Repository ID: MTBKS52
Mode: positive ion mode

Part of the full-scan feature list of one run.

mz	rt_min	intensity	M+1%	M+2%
110.959	8.39	2.0e0	-	-
137.989	8.41	5.8e0	-	-
184.986	8.41	1.8e1	-	-
182.982	8.43	1.5e1	-	-
117.960	8.43	9.1e0	-	-
147.966	8.43	8.1e0	-	-
101.012	8.43	6.1e0	-	-
102.513	8.43	3.0e0	-	-
159.966	8.44	1.4e1	-	-
100.013	8.44	7.1e0	-	-
103.964	8.44	3.0e0	-	-
169.983	8.45	2.1e1	-	-
126.961	8.45	8.1e0	-	-
115.967	8.46	2.8e1	11	-
112.972	8.46	1.2e1	-	-
102.130	8.46	5.1e0	-	-
109.962	8.46	3.0e0	-	-
241.893	8.47	2.4e1	-	-
139.987	8.47	2.3e1	-	-
154.998	8.47	2.1e1	-	-
201.016	8.47	1.0e1	-	-
140.959	8.47	5.1e0	-	-
115.972	8.48	2.4e1	-	-
103.097	8.48	2.1e0	-	-
260.891	8.49	3.0e0	-	-
637.250	8.49	2.0e0	-	-
111.525	8.50	1.1e1	-	-
153.982	8.51	6.1e0	-	-
208.941	8.51	4.1e0	-	-
102.090	8.52	6.1e0	-	-
138.983	8.52	5.1e0	-	-
497.325	8.52	3.0e0	-	-
244.893	8.52	2.0e0	-	-
111.987	8.53	2.8e1	-	-
142.961	8.53	1.0e1	-	-
131.967	8.53	6.1e0	-	-
102.141	8.53	2.0e0	-	-
143.958	8.55	1.3e1	-	-
137.992	8.55	6.1e0	-	-
139.993	8.56	1.3e1	-	-
